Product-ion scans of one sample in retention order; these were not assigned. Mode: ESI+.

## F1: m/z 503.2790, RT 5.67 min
<mz>163.0725 175.0028 177.0906 196.0135 207.1043 228.1156 242.0041 283.1503 284.1507 286.0841 292.9368 298.0386 309.0598 329.1972 335.8239 343.1095 347.2023 359.2051 364.6967 392.1326 409.0989 417.2207 417.3626 440.1707 443.0215 462.0615 475.2276 479.1265</mz>
<intensity>0.29 0.25 1.00 0.36 0.68 0.21 0.31 0.86 0.57 0.19 0.18 0.23 0.15 0.21 0.25 0.19 0.11 0.54 0.35 0.10 0.24 0.32 0.16 0.14 0.24 0.27 0.14 0.12</intensity>

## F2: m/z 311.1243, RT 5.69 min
<mz>99.0007 127.1135 142.9398 161.1276 193.1210 235.1829 246.8644 265.2422 277.2143 285.9442 296.9254 307.2000 311.1252</mz>
<intensity>0.20 0.17 0.15 0.14 0.14 0.18 0.09 0.13 0.14 0.15 0.04 0.17 1.00</intensity>

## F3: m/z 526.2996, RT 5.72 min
<mz>189.0684 190.0770 191.0855 191.1286 191.1477 192.0846 207.0913 223.1179 255.1422 256.1414 272.1668 283.1856 381.0210 396.0558 417.2178 452.4670 524.0742</mz>
<intensity>0.03 0.03 1.00 0.04 0.03 0.07 0.04 0.03 0.26 0.13 0.12 0.02 0.02 0.05 0.03 0.03 0.02</intensity>

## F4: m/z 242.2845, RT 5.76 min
<mz>183.1737 184.9893 187.0737 237.9872 242.2865</mz>
<intensity>0.16 0.08 0.10 0.11 1.00</intensity>

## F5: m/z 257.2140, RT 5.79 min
<mz>97.1001 107.0873 214.8852 257.2106</mz>
<intensity>0.20 0.31 0.16 1.00</intensity>

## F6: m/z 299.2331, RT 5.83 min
<mz>88.0393 89.0429 91.0567 113.0329 123.1172 133.0802 149.1329 150.1340 167.0577 185.0238 199.1132 212.0828 216.1923 243.1165 244.0606 256.2249 257.1537 257.2309 258.2480 258.8283 259.1772 275.1614 279.2358 282.2087 283.2651 283.2923 293.1802 299.2326</mz>
<intensity>0.27 0.04 0.04 0.03 0.05 0.05 0.05 0.05 0.05 0.05 0.04 0.05 0.03 0.04 0.03 1.00 0.08 0.13 0.04 0.03 0.03 0.02 0.04 0.04 0.03 0.04 0.04 0.06</intensity>

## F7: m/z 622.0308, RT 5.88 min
<mz>206.1397 227.9281 241.9477 246.9193 267.9409 269.1715 291.9428 331.9554 337.8290 338.2500 345.1608 369.1271 373.9618 396.9482 413.0054 431.1256 455.9914 457.9908 477.9894 492.7357 540.0063 540.9947 568.5230 573.9879 579.0577 582.9109 598.0284 622.0317</mz>
<intensity>0.06 0.06 0.06 0.04 0.07 0.06 0.05 0.10 0.06 0.05 0.05 0.05 0.05 0.05 0.05 0.07 0.08 0.05 0.07 0.05 0.10 0.06 0.04 0.06 0.05 0.04 0.05 1.00</intensity>

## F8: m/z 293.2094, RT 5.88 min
<mz>84.9619 207.9783 226.9490 229.2206 233.1529 235.1727 253.9730 293.2119</mz>
<intensity>0.08 0.05 0.06 0.04 0.05 0.06 0.08 1.00</intensity>

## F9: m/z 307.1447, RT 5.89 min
<mz>169.0984 224.9346 245.1267 283.8774 290.8750 307.1458</mz>
<intensity>0.05 0.06 0.17 0.12 0.13 1.00</intensity>

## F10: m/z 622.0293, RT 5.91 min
<mz>162.9602 208.0962 248.9157 285.9446 287.9394 288.9485 290.9392 309.9461 320.2243 329.9546 332.9475 335.2387 341.0311 353.9671 361.7519 367.2679 376.9309 379.2812 394.2763 415.9745 477.9816 539.9980 540.0262 540.9931 550.1212 558.0151 564.5982 622.0297</mz>
<intensity>0.04 0.05 0.04 0.06 0.04 0.04 0.07 0.06 0.05 0.05 0.04 0.04 0.04 0.04 0.04 0.05 0.04 0.04 0.04 0.11 0.04 0.09 0.09 0.05 0.05 0.09 0.05 1.00</intensity>

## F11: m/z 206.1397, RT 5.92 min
<mz>109.1000 125.9861 170.1245 206.1405</mz>
<intensity>0.10 0.24 0.22 1.00</intensity>

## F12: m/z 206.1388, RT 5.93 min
<mz>162.0999 170.1265 181.9678 206.1361</mz>
<intensity>0.34 0.28 0.31 1.00</intensity>

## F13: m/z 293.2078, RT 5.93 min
<mz>174.8954 230.0082 235.1712 264.1136 269.0990 277.2218 291.1893 293.2115</mz>
<intensity>0.16 0.19 0.22 0.37 0.07 0.15 0.17 1.00</intensity>

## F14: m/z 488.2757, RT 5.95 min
<mz>177.0888 191.1051 192.8594 194.0995 197.1826 203.0415 207.0990 208.1003 209.1214 227.0120 239.1195 253.1450 269.1351 270.1391 283.1485 284.1464 285.1635 286.1673 301.1700 315.1730 329.1967 359.1994 367.1476 402.7043 403.2083 436.0608 440.7205 478.2434</mz>
<intensity>0.57 0.14 0.09 0.09 0.11 0.09 0.64 0.26 0.13 0.11 0.35 0.37 0.22 0.19 1.00 0.18 0.18 0.10 0.16 0.39 0.11 0.31 0.10 0.12 0.11 0.10 0.09 0.09</intensity>

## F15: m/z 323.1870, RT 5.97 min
<mz>99.1177 113.1296 136.9927 137.9848 155.0022 207.1071 207.1333 208.0253 222.2208 226.9324 254.8322 255.2092 282.3175 291.2415 321.2412 323.1918</mz>
<intensity>0.20 0.18 1.00 0.24 0.65 0.15 0.08 0.04 0.12 0.18 0.14 0.13 0.13 0.14 0.52 0.10</intensity>

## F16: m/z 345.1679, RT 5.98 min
<mz>123.1177 158.9760 163.0807 164.0775 176.9824 209.1900 245.0304 283.2537 283.3143 298.2763 299.1540 315.1168 317.1700 325.2216</mz>
<intensity>0.24 0.47 1.00 0.63 0.28 0.55 0.39 0.51 0.48 0.26 0.37 0.47 0.53 0.23</intensity>

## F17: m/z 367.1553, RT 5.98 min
<mz>137.1297 139.1195 198.9640 199.9554 207.0140 267.2324 283.0391 285.8985 297.2591 305.2434 307.2541 327.2190 343.2073 345.2122 349.3193 359.9401 361.2131 365.1321 365.2412 365.3018</mz>
<intensity>0.46 0.51 0.59 0.39 0.23 0.20 0.12 0.22 0.39 0.40 0.35 0.25 0.28 0.18 0.31 0.40 0.35 1.00 0.35 0.32</intensity>

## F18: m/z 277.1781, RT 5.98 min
<mz>135.1215 163.1503 173.1309 177.0865 177.1269 191.0788 198.1154 218.1925 221.1168 234.1823 236.1754</mz>
<intensity>0.51 0.25 0.40 0.90 1.00 0.32 0.54 0.38 0.59 0.39 0.49</intensity>

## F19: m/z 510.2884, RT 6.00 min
<mz>175.1075 177.0895 178.0998 207.0962 208.0982 220.1864 223.1209 237.1079 244.9433 253.1405 254.1465 265.1376 283.1483 284.1251 284.1617 285.1511 301.1640 301.2372 314.1700 316.1728 329.1881 359.2014 360.2060 361.1990 377.2146 440.2238 445.2121 495.2621</mz>
<intensity>0.06 0.77 0.10 0.95 0.08 0.08 0.06 0.20 0.05 0.47 0.09 0.07 1.00 0.06 0.11 0.07 0.06 0.07 0.06 0.06 0.20 0.63 0.10 0.06 0.08 0.06 0.06 0.06</intensity>

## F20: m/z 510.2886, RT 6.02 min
<mz>163.0700 164.0727 173.9844 177.0865 178.0897 203.0796 207.0978 208.1007 223.1416 224.1310 225.1140 237.1076 239.1150 253.1390 254.1444 283.1485 283.1979 284.1525 300.1873 301.1648 313.1616 329.1911 359.2034 360.1985 377.2058 378.2152 440.7543 456.1857</mz>
<intensity>0.08 0.02 0.03 0.58 0.11 0.03 0.56 0.14 0.04 0.03 0.03 0.04 0.03 0.24 0.03 1.00 0.03 0.27 0.03 0.05 0.04 0.18 0.63 0.12 0.05 0.05 0.03 0.03</intensity>

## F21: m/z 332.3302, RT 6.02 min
<mz>95.0841 205.0719 240.2706 251.0449 251.1209 256.2239 259.1173 272.7883 273.9030 287.2069 291.2010 308.2175 308.8971 308.9518 315.3066 332.3281</mz>
<intensity>0.14 0.03 0.16 0.07 0.08 0.08 0.08 0.06 0.07 0.07 0.10 0.12 0.06 0.03 0.12 1.00</intensity>

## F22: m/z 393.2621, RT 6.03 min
<mz>135.0560 155.1119 207.1037 214.0259 283.1397 283.1567 284.1223 295.0357 301.1626 322.3051 329.1720 330.1782 334.1432 344.0458 351.1819 353.1630 359.1971 369.1743 373.9660 390.8124 393.2572</mz>
<intensity>0.02 0.12 0.12 0.09 0.06 0.06 0.10 0.08 0.10 0.05 0.11 0.07 0.09 0.10 0.08 0.06 0.07 0.03 0.07 0.05 1.00</intensity>

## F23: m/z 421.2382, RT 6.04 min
<mz>146.9798 177.0792 190.9934 194.8520 203.0469 213.0374 221.0609 222.0502 222.1239 227.9323 230.0981 256.9325 257.1118 295.1912 296.1581 317.1872 318.8592 321.1408 322.1416 337.2451 339.8942 358.1706 363.0974 378.2329 401.1838 408.2633 421.2351</mz>
<intensity>0.06 0.02 0.02 0.01 0.05 0.01 0.05 0.01 0.02 0.02 0.02 0.01 0.02 0.01 0.01 0.02 0.03 0.12 0.02 0.02 0.01 0.01 0.02 0.01 0.01 0.02 1.00</intensity>

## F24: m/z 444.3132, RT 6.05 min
<mz>98.9838 101.0982 163.0720 174.0932 199.0628 227.0612 251.9640 255.1104 268.2299 285.1574 296.9262 298.9466 299.1640 300.1663 315.1893 337.2098 340.0297 368.0389 375.9539 381.1349 381.8170 387.2265 387.7521 399.2565 400.2368 413.3130 417.2880 436.2419</mz>
<intensity>0.10 0.07 0.05 0.09 0.05 0.08 0.11 0.08 0.06 0.08 0.07 0.05 0.13 0.08 0.08 0.07 0.06 0.08 0.07 0.05 0.13 0.05 0.06 1.00 0.10 0.05 0.07 0.06</intensity>

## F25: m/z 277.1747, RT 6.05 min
<mz>165.0457 170.9544 220.1180 232.0460 242.9465 243.2038 255.9533 275.1629 277.1729</mz>
<intensity>0.15 0.13 0.08 0.13 0.11 0.16 0.24 0.10 1.00</intensity>

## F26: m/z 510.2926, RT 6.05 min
<mz>110.0622 125.0283 177.0752 177.0929 178.0891 194.9372 207.1015 207.1658 207.1949 258.0346 263.1681 283.1514 284.1476 285.1527 301.1758 304.2198 311.2519 357.3002 359.1957 397.9425 411.0038 412.1318 433.1148 463.3029 467.0900 468.1639 479.2386</mz>
<intensity>0.11 0.12 0.12 0.23 0.08 0.13 1.00 0.17 0.04 0.13 0.15 0.27 0.20 0.10 0.15 0.08 0.11 0.24 0.11 0.11 0.11 0.13 0.02 0.17 0.10 0.07 0.21</intensity>

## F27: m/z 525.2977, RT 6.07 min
<mz>139.0643 163.0744 177.0883 178.0861 207.0982 209.1137 211.1528 213.0463 229.0471 239.1164 239.1690 240.1306 253.1404 259.0184 279.1931 283.1493 284.1564 285.1516 301.1650 329.1867 357.2459 359.2111 359.2583 360.2132 478.2603 482.9895 487.9491 521.2710</mz>
<intensity>0.13 0.10 0.77 0.14 1.00 0.10 0.15 0.12 0.11 0.16 0.15 0.12 0.41 0.09 0.08 1.00 0.14 0.09 0.12 0.10 0.09 0.43 0.10 0.08 0.13 0.09 0.14 0.09</intensity>

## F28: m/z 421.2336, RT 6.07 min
<mz>146.9796 147.0088 207.1110 212.9855 230.0703 236.0859 245.1336 291.2770 313.2032 319.1927 321.1417 332.2290 356.9361 359.1264 361.1740 364.2846 381.2492 382.9882 385.1268 399.2683 405.3557 419.0759 419.2236 421.2373</mz>
<intensity>0.08 0.08 0.10 0.10 0.09 0.07 0.11 0.06 0.07 0.08 0.05 0.06 0.06 0.13 0.04 0.07 0.07 0.05 0.06 0.07 0.07 0.10 0.09 1.00</intensity>

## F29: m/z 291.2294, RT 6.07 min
<mz>80.9482 152.9930 210.0867 241.1180 249.1759 272.2068 273.1028 291.2267</mz>
<intensity>0.10 0.09 0.08 0.11 0.08 0.09 0.07 1.00</intensity>

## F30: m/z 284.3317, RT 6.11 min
<mz>80.9493 83.0934 109.1131 169.1256 214.1967 241.2287 246.9125 247.1778 263.1115 268.1933 277.8600 281.0961 284.3286</mz>
<intensity>0.12 0.07 0.13 0.14 0.10 0.10 0.02 0.12 0.11 0.11 0.09 0.09 1.00</intensity>

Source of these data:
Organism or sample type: Homo sapiens
MS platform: maXis
Clinical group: healthy, caries free
Dentition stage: Mixed
Method: C18 reverse phase, ESI positive, maXis
Material: saliva
Extract: methanol-water (4:1)
Title: Children Saliva
Tags: Saliva Childhood Caries Health
